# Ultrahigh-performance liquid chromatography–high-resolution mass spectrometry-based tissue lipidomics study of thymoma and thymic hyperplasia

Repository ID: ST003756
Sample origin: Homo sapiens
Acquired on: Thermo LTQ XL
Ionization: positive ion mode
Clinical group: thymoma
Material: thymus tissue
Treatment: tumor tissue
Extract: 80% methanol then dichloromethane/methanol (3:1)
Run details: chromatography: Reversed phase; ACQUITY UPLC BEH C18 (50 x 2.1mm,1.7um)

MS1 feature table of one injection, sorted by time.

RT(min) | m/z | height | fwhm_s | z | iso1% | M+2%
0.52 | 402.815 | 2.8e4 | 5 | - | - | -
0.52 | 614.808 | 2.6e4 | 5 | - | - | -
0.52 | 321.933 | 1.9e4 | 5 | - | - | -
0.52 | 1142.259 | 1.6e4 | 14 | - | - | -
0.54 | 478.833 | 1.7e5 | 6 | - | - | -
0.54 | 114.892 | 1.2e5 | 5 | - | - | -
0.54 | 462.858 | 1.2e5 | 4 | - | - | -
0.54 | 337.907 | 5.6e4 | 5 | - | - | -
0.54 | 359.946 | 5.3e4 | 7 | - | - | -
0.54 | 198.644 | 4.6e4 | 3 | - | - | -
0.54 | 394.872 | 4.0e4 | 5 | - | - | -
0.54 | 328.883 | 3.9e4 | 4 | - | - | -
0.54 | 437.239 | 3.7e4 | 4 | - | - | -
0.54 | 199.990 | 3.6e4 | 5 | - | - | -
0.54 | 630.780 | 3.1e4 | 5 | - | - | -
0.54 | 384.843 | 2.9e4 | 6 | - | - | -
0.54 | 343.972 | 2.5e4 | 7 | - | - | -
0.54 | 198.648 | 1.9e4 | 17 | - | - | -
0.54 | 205.127 | 1.7e4 | 6 | - | - | -
0.55 | 185.959 | 1.5e5 | 6 | - | - | -
0.55 | 217.104 | 1.3e5 | 5 | - | - | -
0.55 | 176.935 | 9.9e4 | 4 | - | - | -
0.55 | 494.806 | 9.7e4 | 5 | - | - | -
0.55 | 400.817 | 6.3e4 | 6 | - | - | -
0.55 | 388.260 | 6.3e4 | 4 | - | - | -
0.55 | 273.493 | 6.1e4 | 14 | - | - | -
0.55 | 185.032 | 4.9e4 | 8 | - | - | -
0.55 | 353.881 | 4.5e4 | 6 | - | - | -
0.55 | 198.645 | 4.2e4 | 12 | - | - | -
0.55 | 480.830 | 4.2e4 | 5 | - | - | -
0.55 | 306.264 | 4.0e4 | 4 | - | - | -
0.55 | 416.791 | 3.7e4 | 4 | - | - | -
0.55 | 212.957 | 3.6e4 | 6 | - | - | -
0.55 | 156.042 | 3.4e4 | 6 | - | - | -
0.55 | 374.936 | 3.2e4 | 5 | - | - | -
0.55 | 533.874 | 2.9e4 | 3 | - | - | -
0.55 | 196.751 | 2.7e4 | 9 | - | - | -
0.55 | 496.804 | 2.5e4 | 3 | - | - | -
0.55 | 618.097 | 2.5e4 | 4 | - | - | -
0.55 | 489.854 | 2.4e4 | 4 | - | - | -
0.55 | 169.058 | 1.9e4 | 7 | - | - | -
0.55 | 196.668 | 1.8e4 | 14 | - | - | -
0.55 | 510.910 | 1.7e4 | 3 | - | - | -
0.57 | 275.211 | 1.3e5 | 6 | - | - | -
0.57 | 262.237 | 9.6e4 | 6 | - | - | -
0.57 | 196.747 | 8.9e4 | 15 | - | - | -
0.57 | 207.013 | 7.0e4 | 7 | - | - | -
0.57 | 222.988 | 6.9e4 | 6 | - | - | -
0.57 | 365.166 | 5.8e4 | 8 | - | - | -
0.57 | 410.846 | 5.1e4 | 5 | - | - | -
0.57 | 152.021 | 4.6e4 | 4 | - | - | -
0.57 | 156.041 | 4.2e4 | 4 | - | - | -
0.57 | 162.076 | 3.8e4 | 8 | - | - | -
0.57 | 213.074 | 3.7e4 | 11 | - | - | -
0.57 | 154.072 | 3.7e4 | 7 | - | - | -
0.57 | 429.239 | 3.4e4 | 9 | - | - | -
0.57 | 413.876 | 3.0e4 | 3 | - | - | -
0.57 | 965.785 | 2.9e4 | 9 | - | - | -
0.57 | 191.915 | 2.7e4 | 4 | - | - | -
0.57 | 229.154 | 2.6e4 | 8 | - | - | -
0.57 | 212.149 | 2.3e4 | 16 | - | - | -
0.57 | 381.927 | 2.1e4 | 8 | - | - | -
0.57 | 207.149 | 2.1e4 | 6 | - | - | -
0.57 | 241.154 | 1.8e4 | 7 | - | - | -
0.57 | 102.054 | 1.6e4 | 5 | - | - | -
0.57 | 315.361 | 1.5e4 | 4 | - | - | -
0.58 | 130.049 | 1.3e5 | 11 | - | - | -
0.58 | 114.065 | 1.1e5 | 10 | - | - | -
0.58 | 258.899 | 1.1e5 | 5 | - | - | -
0.58 | 274.873 | 1.0e5 | 5 | - | - | -
0.58 | 275.212 | 9.1e4 | 5 | - | - | -
0.58 | 235.180 | 8.3e4 | 7 | - | - | -
0.58 | 134.026 | 7.1e4 | 8 | - | - | -
0.58 | 198.641 | 5.7e4 | 5 | - | - | -
0.58 | 189.052 | 5.4e4 | 4 | - | - | -
0.58 | 375.919 | 4.6e4 | 5 | - | - | -
0.58 | 397.901 | 4.5e4 | 6 | - | - | -
0.58 | 334.294 | 4.2e4 | 4 | - | - | -
0.58 | 358.962 | 4.1e4 | 6 | - | - | -
0.58 | 277.100 | 3.9e4 | 5 | - | - | -
0.58 | 794.550 | 3.7e4 | 16 | - | - | -
0.58 | 358.836 | 2.8e4 | 4 | - | - | -
0.59 | 106.950 | 1.7e5 | 5 | - | - | -
0.59 | 223.972 | 8.6e4 | 7 | - | - | -
0.59 | 206.885 | 7.7e4 | 5 | - | - | -
0.59 | 124.922 | 5.6e4 | 4 | - | - | -
0.59 | 512.272 | 4.8e4 | 6 | - | - | -
0.59 | 207.998 | 4.7e4 | 8 | - | - | -
0.59 | 190.909 | 3.7e4 | 5 | - | - | -
0.59 | 149.063 | 3.4e4 | 14 | - | - | -
0.59 | 426.819 | 3.1e4 | 4 | - | - | -
0.59 | 287.244 | 2.7e4 | 8 | - | - | -
0.59 | 261.928 | 1.8e4 | 6 | - | - | -
0.61 | 106.049 | 1.6e5 | 9 | - | - | -
0.61 | 409.160 | 6.8e4 | 9 | - | - | -
0.61 | 133.060 | 6.1e4 | 11 | - | - | -
0.61 | 205.096 | 5.4e4 | 11 | - | - | -
0.61 | 198.638 | 5.2e4 | 12 | - | - | -
0.61 | 167.089 | 4.6e4 | 12 | - | - | -
0.61 | 405.215 | 4.1e4 | 5 | - | - | -
0.61 | 475.277 | 2.5e4 | 10 | - | - | -
0.61 | 150.976 | 2.3e4 | 4 | - | - | -
0.61 | 196.828 | 1.6e4 | 16 | - | - | -
0.62 | 437.198 | 2.8e4 | 6 | - | - | -
0.64 | 274.291 | 1.5e5 | 9 | - | - | -
0.64 | 134.044 | 1.3e5 | 9 | - | - | -
0.64 | 196.743 | 8.8e4 | 6 | - | - | -
0.64 | 274.242 | 7.7e4 | 9 | - | - | -
0.64 | 356.255 | 7.1e4 | 5 | - | - | -
0.64 | 770.457 | 6.8e4 | 3 | - | - | -
0.64 | 104.070 | 6.7e4 | 5 | - | - | -
0.64 | 274.236 | 6.5e4 | 8 | - | - | -
0.64 | 400.280 | 5.5e4 | 5 | - | - | -
0.64 | 312.229 | 5.4e4 | 3 | - | - | -
0.64 | 427.144 | 5.4e4 | 8 | - | - | -
0.64 | 296.255 | 5.0e4 | 5 | - | - | -
0.64 | 274.308 | 4.7e4 | 8 | - | - | -
0.64 | 198.636 | 4.7e4 | 8 | - | - | -
0.64 | 530.271 | 3.8e4 | 7 | - | - | -
0.64 | 546.303 | 3.7e4 | 7 | - | - | -
0.64 | 444.306 | 2.9e4 | 3 | - | - | -
0.64 | 616.417 | 2.7e4 | 7 | - | - | -
0.64 | 113.293 | 2.1e4 | 6 | - | - | -
0.64 | 532.288 | 1.8e4 | 4 | - | - | -
0.64 | 706.344 | 1.7e4 | 7 | - | - | -
0.65 | 437.191 | 1.6e5 | 5 | 1 | 24 | -
0.65 | 660.443 | 1.5e5 | 5 | 1 | 43 | 11
0.65 | 275.282 | 8.1e4 | 8 | - | - | -
0.65 | 710.456 | 7.5e4 | 5 | 1 | 32 | -
0.65 | 453.185 | 6.4e4 | 8 | - | - | -
0.65 | 453.153 | 5.9e4 | 7 | - | - | -
0.65 | 818.407 | 5.3e4 | 5 | - | - | -
0.65 | 726.430 | 4.6e4 | 3 | - | - | -
0.65 | 478.318 | 3.6e4 | 6 | - | - | -
0.65 | 406.351 | 3.1e4 | 7 | - | - | -
0.65 | 562.261 | 3.0e4 | 3 | - | - | -
0.65 | 710.469 | 2.9e4 | 6 | - | - | -
0.65 | 274.710 | 2.9e4 | 6 | - | - | -
0.65 | 583.254 | 2.1e4 | 7 | - | - | -
0.65 | 274.786 | 2.1e4 | 3 | - | - | -
0.65 | 453.198 | 2.1e4 | 7 | - | - | -
0.65 | 241.445 | 2.0e4 | 6 | - | - | -
0.65 | 108.060 | 1.9e4 | 4 | - | - | -
0.65 | 490.242 | 1.9e4 | 3 | - | - | -
0.67 | 846.438 | 1.0e5 | 4 | 1 | 48 | -
0.67 | 244.263 | 4.9e4 | 3 | - | - | -
0.67 | 391.351 | 4.9e4 | 6 | - | - | -
0.67 | 518.324 | 3.7e4 | 10 | - | - | -
0.67 | 388.186 | 3.1e4 | 6 | - | - | -
0.67 | 130.086 | 3.1e4 | 25 | - | - | -
0.67 | 246.151 | 2.9e4 | 5 | - | - | -
0.67 | 291.242 | 2.8e4 | 8 | - | - | -
0.67 | 576.313 | 2.6e4 | 12 | - | - | -
0.67 | 460.276 | 2.2e4 | 11 | - | - | -
0.68 | 540.304 | 1.3e5 | 8 | 1 | 32 | -
0.68 | 200.237 | 7.4e4 | 4 | - | - | -
0.68 | 555.523 | 7.3e4 | 4 | - | - | -
0.68 | 283.741 | 6.9e4 | 16 | - | - | -
0.68 | 304.299 | 5.5e4 | 6 | - | - | -
0.68 | 453.215 | 4.3e4 | 11 | - | - | -
0.68 | 318.308 | 3.2e4 | 7 | - | - | -
0.68 | 476.262 | 3.2e4 | 10 | - | - | -
0.68 | 488.297 | 2.5e4 | 9 | - | - | -
0.68 | 784.424 | 2.3e4 | 5 | - | - | -
0.68 | 214.253 | 1.5e4 | 5 | - | - | -
0.70 | 274.249 | 6.4e4 | 9 | - | - | -
0.70 | 274.315 | 6.3e4 | 8 | - | - | -
0.70 | 156.076 | 5.7e4 | 10 | - | - | -
0.70 | 274.324 | 5.6e4 | 4 | - | - | -
0.70 | 274.224 | 5.6e4 | 6 | - | - | -
0.70 | 274.232 | 4.3e4 | 8 | - | - | -
0.70 | 275.263 | 3.2e4 | 7 | - | - | -
0.70 | 785.503 | 3.0e4 | 5 | 2 | 99 | -
0.70 | 186.221 | 3.0e4 | 4 | - | - | -
0.70 | 719.465 | 2.8e4 | 5 | - | - | -
0.70 | 741.474 | 2.5e4 | 5 | - | - | -
0.70 | 675.435 | 1.9e4 | 6 | 2 | 77 | -
0.70 | 807.514 | 1.6e4 | 8 | - | - | -
0.71 | 503.309 | 1.1e5 | 8 | 1 | 30 | -
0.71 | 288.289 | 6.9e4 | 5 | - | - | -
0.71 | 196.748 | 6.0e4 | 6 | - | - | -
0.71 | 697.451 | 3.6e4 | 4 | 2 | 88 | -
0.71 | 170.066 | 3.6e4 | 11 | - | - | -
0.71 | 686.460 | 2.8e4 | 3 | - | - | -
0.71 | 239.149 | 2.4e4 | 13 | - | - | -
0.71 | 762.405 | 2.3e4 | 4 | - | - | -
0.71 | 434.381 | 1.7e4 | 4 | - | - | -
0.71 | 370.293 | 1.7e4 | 6 | - | - | -
0.71 | 530.232 | 1.6e4 | 5 | - | - | -
0.72 | 763.991 | 2.0e4 | 7 | - | - | -
0.74 | 278.247 | 4.9e4 | 9 | - | - | -
0.74 | 294.242 | 3.1e4 | 6 | - | - | -
0.74 | 653.422 | 2.0e4 | 4 | - | - | -
0.74 | 716.506 | 1.8e4 | 4 | - | - | -
0.75 | 114.065 | 1.0e5 | 8 | - | - | -
0.75 | 685.388 | 3.6e4 | 4 | - | - | -
0.75 | 664.460 | 3.0e4 | 4 | - | - | -
0.75 | 542.320 | 2.8e4 | 11 | - | - | -
0.75 | 307.202 | 2.3e4 | 4 | - | - | -
0.75 | 261.131 | 2.1e4 | 5 | - | - | -
